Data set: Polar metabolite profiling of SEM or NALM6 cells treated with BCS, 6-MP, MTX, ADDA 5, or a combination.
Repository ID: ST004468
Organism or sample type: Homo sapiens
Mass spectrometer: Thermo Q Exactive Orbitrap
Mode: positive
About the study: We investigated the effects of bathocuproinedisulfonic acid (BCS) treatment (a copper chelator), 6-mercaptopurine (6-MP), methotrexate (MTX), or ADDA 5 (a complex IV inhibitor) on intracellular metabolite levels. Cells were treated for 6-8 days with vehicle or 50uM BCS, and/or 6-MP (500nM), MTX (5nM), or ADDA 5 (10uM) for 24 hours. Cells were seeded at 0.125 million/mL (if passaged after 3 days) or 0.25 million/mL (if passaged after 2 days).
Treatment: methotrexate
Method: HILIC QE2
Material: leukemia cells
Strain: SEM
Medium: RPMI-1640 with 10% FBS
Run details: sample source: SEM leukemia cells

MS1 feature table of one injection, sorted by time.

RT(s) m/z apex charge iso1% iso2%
514 456.070 2.3e5 - - -
514 284.097 2.3e5 - - -
514 244.092 2.1e5 - - -
514 267.118 2.1e5 - - -
514 303.118 2.0e5 - - -
514 242.113 2.0e5 - - -
514 127.039 2.0e5 - - -
514 319.020 1.9e5 - - -
514 168.069 1.9e5 - - -
514 404.129 1.8e5 - - -
514 165.066 1.8e5 - - -
514 273.108 1.6e5 - - -
516 171.113 1.3e6 - - -
516 142.050 1.0e6 - - -
516 143.056 6.7e5 - - -
516 273.071 6.0e5 - - -
516 221.113 5.8e5 - - -
516 176.055 5.6e5 - - -
516 125.071 4.3e5 - - -
516 392.118 4.1e5 - - -
516 292.066 4.0e5 - - -
516 375.091 3.4e5 - - -
516 345.042 3.3e5 - - -
516 358.124 3.0e5 - - -
516 113.023 3.0e5 - - -
516 369.023 2.6e5 - - -
516 100.039 2.6e5 - - -
516 260.087 2.5e5 - - -
516 271.042 2.2e5 - - -
516 277.199 2.1e5 - - -
516 191.038 2.1e5 - - -
516 143.034 2.0e5 - - -
516 297.069 2.0e5 - - -
516 361.075 2.0e5 - - -
516 357.072 1.9e5 - - -
516 112.087 1.9e5 - - -
516 316.102 1.7e5 - - -
516 139.039 1.7e5 - - -
516 406.133 1.7e5 - - -
517 206.066 1.5e6 - - -
517 266.087 1.4e6 - - -
517 206.102 1.3e6 - - -
517 209.077 1.2e6 - - -
517 146.045 1.2e6 - - -
517 210.061 1.1e6 - - -
517 175.071 1.0e6 - - -
517 274.092 9.4e5 - - -
517 347.058 8.2e5 - - -
517 129.018 5.8e5 - - -
517 315.068 4.8e5 - - -
517 184.024 4.7e5 - - -
517 396.113 4.1e5 - - -
517 111.008 3.4e5 - - -
517 186.040 3.2e5 - - -
517 300.070 2.6e5 - - -
517 274.054 2.4e5 - - -
517 366.102 2.0e5 - - -
519 444.056 1.6e6 - - -
519 446.053 1.5e6 - - -
519 336.052 1.3e6 - - -
519 499.056 1.2e6 - - -
519 501.053 1.0e6 - - -
519 719.056 9.7e5 - - -
519 448.050 9.7e5 - - -
519 342.043 8.8e5 - - -
519 391.052 8.4e5 - - -
519 497.059 8.1e5 - - -
519 179.041 7.7e5 - - -
519 177.043 7.2e5 - - -
519 332.095 7.2e5 - - -
519 310.112 6.9e5 - - -
519 128.034 6.9e5 - - -
519 393.049 6.7e5 - - -
519 285.046 6.1e5 - - -
519 442.058 6.1e5 - - -
519 307.065 5.9e5 - - -
519 218.066 5.7e5 - - -
519 157.013 4.9e5 - - -
519 261.060 4.5e5 - - -
519 503.050 4.4e5 - - -
519 283.049 4.0e5 - - -
519 144.029 4.0e5 - - -
519 189.051 3.9e5 - - -
519 395.046 3.9e5 - - -
519 287.043 3.6e5 - - -
519 405.113 3.5e5 - - -
519 365.118 3.5e5 - - -
519 721.053 3.2e5 - - -
519 338.341 3.0e5 - - -
519 407.081 3.0e5 - - -
519 338.097 3.0e5 - - -
519 207.061 2.9e5 - - -
519 181.037 2.8e5 - - -
519 256.263 2.5e5 - - -
519 222.061 2.4e5 - - -
519 172.024 2.3e5 - - -
519 660.062 2.2e5 - - -
519 342.102 2.1e5 - - -
519 209.049 2.1e5 - - -
519 240.107 1.8e5 - - -
519 328.113 1.7e5 - - -
519 173.044 1.7e5 - - -
520 275.076 1.3e6 1 14 -
520 143.045 1.3e6 - - -
520 349.123 1.0e6 - - -
520 111.019 7.1e5 - - -
520 204.063 6.9e5 - - -
520 149.034 6.7e5 - - -
520 366.132 5.4e5 - - -
520 450.047 5.0e5 - - -
520 85.039 4.5e5 - - -
520 137.071 4.4e5 - - -
520 707.074 4.0e5 - - -
520 237.108 3.1e5 - - -
520 182.045 2.9e5 - - -
520 332.146 2.7e5 - - -
520 132.058 2.5e5 - - -
520 106.086 2.4e5 - - -
520 186.053 2.2e5 - - -
520 151.086 2.1e5 - - -
520 128.071 2.0e5 - - -
520 269.106 1.4e5 - - -
522 122.096 1.3e6 - - -
522 412.117 8.6e5 - - -
522 170.045 7.9e5 - - -
522 124.073 4.8e5 - - -
522 228.050 3.8e5 - - -
522 375.197 3.4e5 - - -
522 310.123 3.1e5 - - -
522 179.045 3.1e5 - - -
522 141.029 3.0e5 - - -
522 180.113 2.8e5 - - -
522 146.165 2.4e5 - - -
522 145.049 2.0e5 - - -
522 380.167 1.8e5 - - -
523 114.055 1.5e6 - - -
523 255.058 9.2e5 - - -
523 133.063 5.5e5 - - -
523 176.092 2.3e5 - - -
523 241.022 1.9e5 - - -
525 98.984 3.2e5 - - -
525 424.144 2.0e5 - - -
525 120.044 1.7e5 - - -
526 322.124 7.1e5 - - -
526 294.109 6.4e5 - - -
526 253.104 2.7e5 - - -
526 258.136 2.0e5 - - -
526 173.201 1.4e5 - - -
526 166.062 1.3e5 - - -
526 198.185 1.3e5 - - -
528 159.076 7.7e5 - - -
528 432.143 2.3e5 - - -
528 181.049 1.5e5 - - -
529 280.091 1.3e6 - - -
529 124.999 1.3e6 - - -
529 259.107 8.3e5 - - -
529 213.048 4.4e5 - - -
529 135.095 3.2e5 - - -
529 86.096 3.1e5 - - -
529 71.073 2.5e5 - - -
529 211.019 1.5e5 - - -
529 416.997 1.3e5 - - -
529 788.613 1.3e5 - - -
530 363.070 3.5e5 - - -
530 414.059 3.4e5 - - -
530 199.060 3.3e5 - - -
530 98.984 3.3e5 - - -
530 307.113 3.1e5 - - -
530 385.051 2.0e5 - - -
530 399.250 1.9e5 - - -
530 297.100 1.3e5 - - -
532 251.123 9.2e5 - - -
532 390.059 8.2e5 1 18 -
532 113.034 5.8e5 - - -
532 314.107 3.1e5 - - -
532 395.014 2.8e5 - - -
532 128.143 1.5e5 - - -
532 117.102 1.4e5 - - -
533 293.086 1.0e6 - - -
533 319.063 9.2e5 - - -
533 355.067 8.0e5 - - -
533 405.208 3.9e5 - - -
533 164.091 2.1e5 - - -
533 297.057 1.8e5 - - -
533 666.131 1.6e5 - - -
533 145.049 1.5e5 - - -
533 163.112 1.4e5 - - -
535 110.071 9.1e5 - - -
535 309.129 6.0e5 - - -
535 164.085 5.2e5 - - -
535 123.040 3.4e5 - - -
535 284.076 2.4e5 - - -
535 122.071 2.2e5 - - -
535 281.096 1.6e5 - - -
536 247.092 1.4e6 1 10 -
536 408.113 8.6e5 1 18 -
536 223.092 8.3e5 - - -
536 380.081 7.4e5 1 14 -
536 379.097 3.6e5 - - -
536 322.113 3.2e5 - - -
536 285.104 3.0e5 - - -
536 406.097 2.0e5 - - -
536 355.022 1.5e5 - - -
536 431.079 1.5e5 - - -
538 430.108 1.3e6 1 18 -
538 265.111 5.5e5 - - -
538 334.123 4.9e5 - - -
538 323.108 4.6e5 - - -
538 119.045 3.1e5 - - -
538 582.988 3.1e5 - - -
538 343.076 2.8e5 - - -
538 358.072 1.9e5 - - -
538 407.129 1.5e5 - - -
539 391.097 1.4e6 1 15 -
539 232.042 1.2e6 1 8 -
539 419.081 7.0e5 1 18 -
539 214.032 6.7e5 - - -
539 207.097 4.0e5 - - -
539 316.064 3.8e5 - - -
539 353.118 3.7e5 - - -
539 194.052 3.0e5 - - -
539 351.103 2.6e5 - - -
539 189.196 2.0e5 - - -
539 383.011 1.8e5 - - -
539 257.066 1.5e5 - - -
539 328.064 1.5e5 - - -
539 144.048 1.4e5 - - -
541 248.035 3.8e5 - - -
541 331.113 3.1e5 - - -
541 379.086 2.9e5 - - -
541 164.067 1.9e5 - - -
541 384.090 1.6e5 - - -
541 352.123 1.3e5 - - -
542 181.097 6.8e5 - - -
542 211.108 3.4e5 - - -
542 72.081 2.9e5 - - -
542 339.108 2.7e5 - - -
544 279.118 1.4e5 - - -
544 118.065 1.3e5 - - -
544 389.064 1.3e5 - - -
545 243.097 1.2e6 - - -
545 136.062 7.5e5 - - -
545 686.096 5.7e5 1 26 -
545 332.561 3.6e5 2 42 -
545 456.071 1.5e5 - - -
547 130.044 1.6e6 - - -
547 73.789 1.8e5 - - -
548 147.069 1.6e6 - - -
548 123.055 9.7e5 - - -
548 437.092 8.0e5 1 27 -
548 192.087 6.9e5 - - -
548 73.790 6.4e5 - - -
548 428.035 3.3e5 - - -
548 848.131 2.8e5 - - -
548 123.100 1.9e5 - - -
548 89.060 1.7e5 - - -
548 377.166 1.7e5 - - -
548 421.107 1.6e5 - - -
550 236.076 9.1e5 - - -
550 110.027 3.8e5 - - -
550 626.977 2.6e5 - - -
550 542.068 2.6e5 - - -
550 950.708 2.3e5 - - -
550 789.128 1.8e5 - - -
550 72.044 1.4e5 - - -
551 201.050 1.5e6 - - -
551 183.040 1.1e6 - - -
551 172.080 9.2e5 - - -
551 148.004 3.2e5 - - -
551 507.126 2.1e5 - - -
551 75.031 2.0e5 - - -
551 167.048 1.7e5 - - -
551 270.102 1.5e5 - - -
553 85.052 4.4e5 - - -
553 172.141 1.5e5 - - -
553 116.107 1.5e5 - - -
554 232.081 1.6e6 - - -
554 219.061 1.1e6 - - -
554 169.058 5.4e5 - - -
554 80.049 2.7e5 - - -
554 163.133 2.0e5 - - -
555 129.066 6.2e5 - - -
555 368.081 4.6e5 - - -
555 153.029 4.3e5 - - -
555 255.059 3.3e5 - - -
555 184.181 1.7e5 - - -
555 85.041 1.6e5 - - -
557 130.058 6.4e5 - - -
557 130.061 5.1e5 - - -
557 130.040 5.0e5 - - -
557 237.006 4.3e5 - - -
557 147.065 4.3e5 - - -
557 147.090 4.2e5 - - -
557 235.634 2.7e5 - - -
557 190.050 1.4e5 - - -
558 147.086 5.0e5 - - -
558 112.039 4.4e5 - - -
558 365.082 4.1e5 - - -
558 280.102 2.6e5 - - -
558 373.037 2.1e5 - - -
558 269.105 1.9e5 - - -
558 150.027 1.9e5 - - -
558 370.097 1.6e5 - - -
558 244.165 1.6e5 - - -
558 115.123 1.5e5 - - -
560 551.073 6.8e5 - - -
560 365.105 5.4e5 - - -
560 416.067 4.9e5 1 30 -
560 473.118 4.6e5 - - -
560 144.982 3.9e5 - - -
560 284.028 3.0e5 - - -
560 567.050 2.5e5 - - -
560 255.016 2.4e5 - - -
560 205.034 2.2e5 - - -
560 435.019 2.1e5 - - -
561 311.050 7.4e5 - - -
561 362.059 6.9e5 - - -
561 222.061 6.5e5 - - -
561 267.061 5.7e5 - - -
561 377.086 2.9e5 - - -
561 456.058 2.9e5 - - -
561 177.066 2.2e5 - - -
561 360.149 1.7e5 - - -
561 344.072 1.7e5 - - -
561 348.092 1.6e5 - - -
561 308.076 1.6e5 - - -
561 348.103 1.5e5 - - -
561 319.076 1.4e5 - - -
563 375.040 1.1e6 1 24 -
563 493.110 9.5e5 - - -
563 361.182 5.8e5 - - -
563 363.114 3.4e5 - - -
563 517.129 2.5e5 - - -
563 201.087 2.5e5 - - -
563 334.075 2.1e5 - - -
563 375.102 1.9e5 - - -
563 391.017 1.6e5 - - -
563 165.066 1.5e5 - - -
564 197.056 1.1e6 - - -
564 74.024 9.2e5 - - -
564 134.058 6.5e5 - - -
564 90.055 5.8e5 - - -
564 157.061 5.1e5 - - -
564 158.154 4.8e5 - - -
564 318.081 4.8e5 - - -
564 264.084 3.2e5 - - -
564 294.100 3.1e5 - - -
564 246.060 2.9e5 - - -
564 202.071 2.6e5 - - -
564 163.050 2.3e5 - - -
564 272.087 2.2e5 - - -
564 458.086 1.9e5 - - -
564 492.114 1.9e5 - - -
564 244.081 1.8e5 - - -
564 274.055 1.7e5 - - -
564 463.119 1.5e5 - - -
566 215.066 1.6e6 1 11 -
566 227.066 1.6e6 - - -
566 360.060 1.5e6 - - -
566 129.018 1.4e6 - - -
566 88.039 1.3e6 - - -
566 194.066 1.2e6 - - -
566 95.013 1.1e6 - - -
566 136.060 1.0e6 - - -
566 382.042 8.5e5 - - -
566 351.043 6.1e5 - - -
566 113.023 4.7e5 - - -
566 204.044 4.3e5 - - -
566 209.055 4.2e5 - - -
566 433.093 3.4e5 - - -
566 111.008 2.8e5 - - -
566 181.061 2.7e5 - - -
566 376.086 2.3e5 - - -
566 350.107 2.1e5 - - -
566 186.040 2.1e5 - - -
566 183.076 2.1e5 - - -
566 151.049 2.0e5 - - -
566 423.124 2.0e5 - - -
566 242.065 2.0e5 - - -
566 363.103 1.9e5 - - -
566 363.062 1.9e5 - - -
566 309.092 1.9e5 - - -
566 178.123 1.7e5 - - -
566 359.108 1.7e5 - - -
566 434.092 1.6e5 - - -
566 143.045 1.6e5 - - -
566 228.050 1.5e5 - - -
566 338.071 1.4e5 - - -
567 166.071 1.5e6 - - -
567 199.021 1.3e6 - - -
567 232.042 1.1e6 - - -
567 378.083 1.1e6 - - -
567 393.102 9.0e5 - - -
567 291.082 8.7e5 - - -
567 190.071 8.4e5 - - -
567 303.082 6.9e5 - - -
567 429.059 6.4e5 1 33 -
567 155.045 5.2e5 - - -
567 276.998 4.9e5 - - -
567 214.032 4.7e5 - - -
